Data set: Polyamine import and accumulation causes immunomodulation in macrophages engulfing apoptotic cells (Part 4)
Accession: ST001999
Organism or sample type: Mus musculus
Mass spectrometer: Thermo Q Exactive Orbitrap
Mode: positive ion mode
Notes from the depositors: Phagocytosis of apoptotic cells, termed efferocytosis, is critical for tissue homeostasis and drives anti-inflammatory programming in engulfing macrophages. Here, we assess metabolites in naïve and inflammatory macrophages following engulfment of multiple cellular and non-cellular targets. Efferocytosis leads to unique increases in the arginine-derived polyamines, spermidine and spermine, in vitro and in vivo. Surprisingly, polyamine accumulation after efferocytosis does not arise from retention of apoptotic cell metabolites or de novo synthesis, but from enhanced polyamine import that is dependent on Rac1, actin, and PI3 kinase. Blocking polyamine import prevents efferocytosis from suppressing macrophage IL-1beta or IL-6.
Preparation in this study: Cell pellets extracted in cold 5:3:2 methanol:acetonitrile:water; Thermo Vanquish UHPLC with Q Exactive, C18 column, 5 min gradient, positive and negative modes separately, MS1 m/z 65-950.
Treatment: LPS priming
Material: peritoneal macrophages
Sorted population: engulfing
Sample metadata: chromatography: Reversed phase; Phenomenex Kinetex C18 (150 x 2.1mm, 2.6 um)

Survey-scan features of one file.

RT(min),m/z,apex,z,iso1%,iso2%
0.79,270.932,1.1e6,-,-,-
0.79,291.906,8.7e5,-,-,-
0.79,231.903,5.4e5,-,-,-
0.79,110.522,4.5e5,-,-,-
0.79,275.934,4.1e5,-,-,-
0.79,124.051,3.9e5,-,-,-
0.79,169.006,3.7e5,-,-,-
0.79,184.933,3.4e5,-,-,-
0.79,104.071,3.4e5,-,-,-
0.79,115.087,3.2e5,-,-,-
0.79,272.929,3.1e5,-,-,-
0.79,235.916,2.3e5,-,-,-
0.79,196.909,2.2e5,-,-,-
0.79,100.051,2.1e5,-,-,-
0.79,316.960,1.8e5,-,-,-
0.79,238.952,1.2e5,-,-,-
0.79,119.082,1.1e5,-,-,-
0.79,715.062,9.2e4,-,-,-
0.79,209.983,9.1e4,-,-,-
0.79,255.231,8.7e4,-,-,-
0.79,145.097,8.4e4,-,-,-
0.79,268.937,7.9e4,-,-,-
0.79,256.889,7.8e4,-,-,-
0.79,188.879,6.4e4,-,-,-
0.79,186.008,6.3e4,-,-,-
0.79,717.060,6.2e4,-,-,-
0.79,128.046,5.7e4,-,-,-
0.79,224.963,5.7e4,-,-,-
0.79,140.032,5.4e4,-,-,-
0.80,155.081,9.8e4,-,-,-
0.80,205.003,7.6e4,-,-,-
0.80,153.127,6.1e4,-,-,-
0.80,76.076,3.4e5,-,-,-
0.80,106.087,1.1e5,-,-,-
0.81,105.520,3.6e5,-,-,-
0.81,168.982,1.6e5,-,-,-
0.81,109.065,5.1e4,-,-,-
0.81,220.953,5.1e4,-,-,-
0.82,219.987,7.0e4,-,-,-
0.82,85.060,6.6e4,-,-,-
0.82,274.900,5.4e4,-,-,-
0.82,180.958,4.7e4,-,-,-
0.82,172.097,3.3e5,-,-,-
0.82,170.957,1.7e5,-,-,-
0.82,190.966,8.7e4,-,-,-
0.82,214.987,7.3e4,-,-,-
0.82,201.865,7.1e4,-,-,-
0.82,131.534,6.9e4,-,-,-
0.82,176.991,6.8e4,-,-,-
0.82,200.903,6.4e4,-,-,-
0.82,135.053,6.1e4,-,-,-
0.82,76.042,4.5e4,-,-,-
0.83,158.081,1.4e6,-,-,-
0.83,308.090,1.1e6,1,10,-
0.83,127.979,5.8e5,-,-,-
0.83,144.065,4.9e5,-,-,-
0.83,193.930,4.9e5,-,-,-
0.83,145.990,4.7e5,-,-,-
0.83,214.003,4.4e5,-,-,-
0.83,174.112,3.3e5,-,-,-
0.83,177.957,3.1e5,-,-,-
0.83,168.960,2.8e5,-,-,-
0.83,173.985,2.5e5,-,-,-
0.83,100.040,2.3e5,-,-,-
0.83,198.906,2.2e5,-,-,-
0.83,97.534,2.2e5,-,-,-
0.83,87.056,1.5e5,-,-,-
0.83,203.974,1.3e5,-,-,-
0.83,224.948,1.3e5,-,-,-
0.83,163.956,1.2e5,-,-,-
0.83,330.072,1.1e5,-,-,-
0.83,264.989,1.0e5,-,-,-
0.83,85.051,7.7e4,-,-,-
0.83,236.994,7.6e4,-,-,-
0.83,86.026,7.4e4,-,-,-
0.83,186.971,7.4e4,-,-,-
0.83,293.906,5.8e4,-,-,-
0.83,160.977,5.4e4,-,-,-
0.83,346.852,5.1e4,-,-,-
0.83,170.081,4.8e4,-,-,-
0.83,159.083,3.5e5,-,-,-
0.83,182.029,1.8e5,-,-,-
0.83,186.993,1.2e5,-,-,-
0.83,344.856,8.2e4,-,-,-
0.83,182.103,8.1e4,-,-,-
0.83,192.032,6.9e4,-,-,-
0.83,142.991,6.7e4,-,-,-
0.83,241.973,5.5e4,-,-,-
0.83,134.081,5.3e4,-,-,-
0.84,239.935,8.9e4,-,-,-
0.84,360.828,7.0e4,-,-,-
0.84,154.086,4.8e4,-,-,-
0.84,148.043,7.3e5,-,-,-
0.84,166.053,5.4e5,-,-,-
0.85,159.113,7.2e5,-,-,-
0.85,190.987,1.9e5,-,-,-
0.85,115.958,1.8e5,-,-,-
0.85,124.097,7.2e4,-,-,-
0.86,131.930,3.4e5,-,-,-
0.86,211.940,2.9e5,-,-,-
0.86,127.075,2.2e5,-,-,-
0.86,223.963,2.1e5,-,-,-
0.86,170.961,1.8e5,-,-,-
0.86,252.943,1.7e5,-,-,-
0.86,153.041,1.7e5,-,-,-
0.86,106.539,1.6e5,-,-,-
0.86,151.937,1.5e5,-,-,-
0.86,215.016,9.2e4,-,-,-
0.86,121.040,8.5e4,-,-,-
0.86,132.984,6.8e4,-,-,-
0.86,210.060,6.6e4,-,-,-
0.86,102.128,5.7e4,-,-,-
0.86,140.988,5.5e4,-,-,-
0.86,174.953,9.5e5,-,-,-
0.86,195.968,5.0e5,-,-,-
0.86,149.940,4.6e5,-,-,-
0.86,133.927,1.0e5,-,-,-
0.86,170.981,8.1e4,-,-,-
0.86,155.070,8.0e4,-,-,-
0.86,228.978,7.8e4,-,-,-
0.86,151.978,7.1e4,-,-,-
0.86,135.965,6.9e4,-,-,-
0.86,211.983,6.6e4,-,-,-
0.86,119.086,5.2e4,-,-,-
0.86,109.065,4.7e4,-,-,-
0.87,182.081,4.9e5,-,-,-
0.87,99.014,2.5e5,-,-,-
0.87,133.968,2.0e5,-,-,-
0.87,268.103,1.3e5,-,-,-
0.87,199.169,9.8e4,-,-,-
0.87,95.031,8.4e4,-,-,-
0.87,275.959,8.3e4,-,-,-
0.87,165.055,7.7e4,-,-,-
0.87,187.133,5.5e4,-,-,-
0.88,111.044,5.5e4,-,-,-
0.88,126.990,6.4e4,-,-,-
0.88,117.955,6.2e4,-,-,-
0.89,176.952,1.1e5,-,-,-
0.89,143.154,6.3e4,-,-,-
0.89,139.123,6.2e4,-,-,-
0.90,169.977,4.7e5,-,-,-
0.90,322.076,3.5e5,-,-,-
0.90,174.994,1.9e5,-,-,-
0.90,238.927,8.3e4,-,-,-
0.90,344.058,6.6e4,-,-,-
0.90,159.076,5.5e4,-,-,-
0.90,85.060,5.2e4,-,-,-
0.90,138.495,4.9e4,-,-,-
0.90,141.055,4.5e4,-,-,-
0.90,155.993,1.9e5,-,-,-
0.90,174.957,1.9e5,-,-,-
0.90,111.985,9.2e4,-,-,-
0.90,419.958,6.5e4,-,-,-
0.90,142.961,5.8e4,-,-,-
0.90,212.012,5.5e4,-,-,-
0.90,142.061,5.4e4,-,-,-
0.91,114.972,6.0e4,-,-,-
0.91,100.059,5.2e4,-,-,-
0.91,90.056,8.3e5,-,-,-
0.91,128.951,4.4e5,-,-,-
0.91,146.961,1.6e5,-,-,-
0.91,196.008,7.0e4,-,-,-
0.91,145.086,6.2e4,-,-,-
0.91,208.004,5.2e4,-,-,-
0.91,153.077,4.9e4,-,-,-
0.91,461.012,4.9e4,-,-,-
0.91,142.967,4.7e4,-,-,-
0.91,187.096,4.0e4,-,-,-
0.92,168.013,1.3e5,-,-,-
0.93,110.522,4.8e5,-,-,-
0.93,156.065,5.6e4,-,-,-
0.93,143.959,5.2e4,-,-,-
0.93,110.024,5.1e4,-,-,-
0.93,135.053,4.8e4,-,-,-
0.94,104.054,4.6e4,-,-,-
0.95,441.989,5.0e4,-,-,-
0.95,465.967,2.7e5,-,-,-
0.95,137.987,7.6e4,-,-,-
0.96,121.065,6.9e4,-,-,-
0.96,153.998,1.4e5,-,-,-
0.96,269.087,1.2e5,-,-,-
0.96,189.959,9.4e4,-,-,-
0.96,81.071,9.2e4,-,-,-
0.97,443.985,6.4e5,1,16,-
0.97,99.014,2.8e5,-,-,-
0.97,216.123,8.0e4,-,-,-
0.97,123.117,7.0e4,-,-,-
0.97,87.005,6.7e4,-,-,-
0.97,175.954,6.1e4,-,-,-
0.97,104.046,4.7e4,-,-,-
0.97,187.000,4.1e4,-,-,-
0.97,86.097,7.6e5,-,-,-
0.97,110.522,5.1e5,-,-,-
0.97,133.105,2.2e5,-,-,-
0.97,143.070,1.6e5,-,-,-
0.97,405.964,1.5e5,-,-,-
0.97,384.984,1.0e5,-,-,-
0.97,487.948,8.3e4,-,-,-
0.97,195.138,7.1e4,-,-,-
0.97,183.945,6.5e4,-,-,-
